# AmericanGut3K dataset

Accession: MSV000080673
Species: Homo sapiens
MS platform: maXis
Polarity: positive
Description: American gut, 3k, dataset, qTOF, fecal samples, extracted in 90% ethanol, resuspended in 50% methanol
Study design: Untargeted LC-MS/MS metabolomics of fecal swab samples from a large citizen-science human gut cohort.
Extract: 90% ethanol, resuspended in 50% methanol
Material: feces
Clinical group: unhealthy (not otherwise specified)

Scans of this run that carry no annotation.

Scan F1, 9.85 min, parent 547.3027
111.057:5 115.109:5 124.088:4 187.146:5 211.030:4 298.351:6 312.137:5 376.932:5 450.150:4 479.324:100 480.327:30 482.341:5 544.380:4 544.458:4 545.371:11 547.311:37

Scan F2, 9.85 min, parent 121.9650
82.063:14 95.059:23 121.967:100

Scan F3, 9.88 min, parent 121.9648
121.059:29 121.965:98 122.054:22 122.073:90 122.098:100

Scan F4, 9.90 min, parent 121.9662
95.053:15 105.070:18 121.964:100

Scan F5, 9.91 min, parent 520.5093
134.088:4 202.162:4 252.275:6 256.260:5 264.267:89 265.272:22 266.274:4 282.283:12 479.322:54 480.326:9 502.294:4 502.499:10 503.502:7 517.344:4 518.447:4 520.512:100

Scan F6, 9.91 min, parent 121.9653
121.966:75 122.072:14 122.095:100

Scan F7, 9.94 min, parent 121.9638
82.046:17 120.079:13 121.964:100

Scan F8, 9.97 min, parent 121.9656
80.939:12 121.967:100

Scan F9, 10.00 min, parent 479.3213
82.943:1 90.976:2 98.984:5 121.061:1 124.936:5 226.953:2 240.951:1 267.176:1 311.137:11 317.166:1 342.885:1 402.181:2 414.348:1 425.288:1 435.364:2 446.665:2 477.453:2 479.325:100

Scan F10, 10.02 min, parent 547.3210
98.985:4 132.070:4 311.130:6 367.266:4 479.324:100 480.331:17 481.259:5 481.336:15 544.849:5 545.223:6 545.351:5 545.388:7

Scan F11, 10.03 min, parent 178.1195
91.054:7 119.046:15 137.072:8 138.090:7 178.122:100

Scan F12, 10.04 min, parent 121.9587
83.062:49 105.069:100

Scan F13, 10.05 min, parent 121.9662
80.049:9 83.060:6 121.965:100

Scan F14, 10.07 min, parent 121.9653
105.070:17 121.964:100

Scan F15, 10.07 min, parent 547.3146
196.056:5 226.946:4 301.034:5 311.141:5 461.375:4 479.320:100 480.324:15 545.351:6 545.385:9 545.495:9 545.539:7 547.319:24

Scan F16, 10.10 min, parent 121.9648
80.049:12 87.124:8 95.057:6 95.086:9 121.966:100

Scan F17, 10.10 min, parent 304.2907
87.975:48 89.056:26 90.975:42 91.055:45 104.007:20 108.053:25 113.056:23 151.013:65 155.962:24 168.037:54 168.965:28 190.017:100 198.065:21 212.236:56 213.231:23 238.150:20 258.001:36 285.181:22

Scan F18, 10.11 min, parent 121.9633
80.038:9 82.063:7 105.069:7 118.122:6 121.964:100

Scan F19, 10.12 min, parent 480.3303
83.084:5 124.936:33 147.113:7 169.039:4 199.085:4 202.948:5 227.203:5 241.983:5 244.923:4 269.178:6 302.027:6 311.137:30 312.132:5 312.154:5 352.984:4 405.165:5 413.004:5 480.330:100

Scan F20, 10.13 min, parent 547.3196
211.047:8 242.933:5 479.323:100 480.324:21 481.276:8 545.362:8 545.395:8 545.495:8

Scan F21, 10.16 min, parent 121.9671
121.087:17 121.965:100 122.072:57 122.096:53

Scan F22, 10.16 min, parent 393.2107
147.088:6 148.015:6 155.964:6 156.064:3 158.962:15 164.076:5 167.989:6 177.120:8 182.895:3 190.022:10 226.948:17 227.097:8 258.012:6 325.988:7 326.989:8 350.992:4 393.206:100

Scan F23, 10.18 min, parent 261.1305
90.975:5 152.984:5 158.093:5 196.068:6 204.016:5 217.138:6 220.149:5 259.161:4 261.130:100

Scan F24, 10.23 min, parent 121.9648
91.054:7 106.030:11 121.965:100

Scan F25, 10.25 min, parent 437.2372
98.983:100 116.994:6 267.168:4 437.235:36

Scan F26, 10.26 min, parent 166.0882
124.086:100 125.070:7 148.093:4

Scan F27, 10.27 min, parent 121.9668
105.068:9 121.965:100

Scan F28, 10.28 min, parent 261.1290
90.974:6 96.079:5 125.997:12 148.076:8 149.020:5 149.041:6 180.991:5 261.129:100

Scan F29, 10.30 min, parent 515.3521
87.968:7 90.976:7 144.985:9 178.010:9 178.971:9 206.886:10 219.921:8 231.052:8 242.924:6 285.242:6 312.011:8 321.987:7 334.327:7 334.987:7 427.266:8 513.351:7 513.404:8 515.351:100

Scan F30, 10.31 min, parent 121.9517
81.040:79 105.073:100

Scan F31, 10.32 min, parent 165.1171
83.057:7 93.055:11 107.010:11 107.062:8 108.076:12 123.090:13 124.085:100 125.086:18 148.084:26 163.099:8

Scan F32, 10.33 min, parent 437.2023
98.984:100 116.993:9 233.023:11 267.174:8 271.027:4

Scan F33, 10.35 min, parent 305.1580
80.945:2 87.978:6 91.056:4 113.059:3 132.984:3 168.016:2 169.030:4 170.029:9 190.019:18 191.008:3 193.990:3 212.236:18 229.973:2 257.973:3 258.008:6 303.141:10 305.156:100

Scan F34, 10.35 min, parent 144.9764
121.965:100 131.960:29

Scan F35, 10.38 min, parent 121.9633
107.069:6 121.964:100

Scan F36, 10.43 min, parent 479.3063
89.061:57 98.983:77 124.936:100 142.950:39 227.956:45 242.925:30 267.165:29 283.265:29 295.320:32 311.124:87 317.829:67 341.003:30 354.994:41 372.458:36 409.207:32 421.193:38 436.982:41 459.370:32

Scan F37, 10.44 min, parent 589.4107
177.101:7 270.973:7 310.303:7 321.141:7 350.998:8 354.870:7 390.995:10 396.851:9 407.976:8 440.981:7 475.985:10 545.983:7 584.487:9 586.424:7 587.359:15 587.407:15 587.442:14 587.544:100

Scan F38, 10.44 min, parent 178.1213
120.080:7 122.082:5 135.008:8 138.105:6 178.121:100

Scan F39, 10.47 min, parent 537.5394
101.069:10 104.998:7 234.029:8 239.984:7 254.249:10 255.227:7 281.268:8 281.294:20 282.280:100 283.284:31 292.050:7 299.307:34 334.049:7 368.981:9 417.421:6 470.969:7 479.320:34 537.538:66

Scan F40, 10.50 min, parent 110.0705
99.514:9 110.071:100
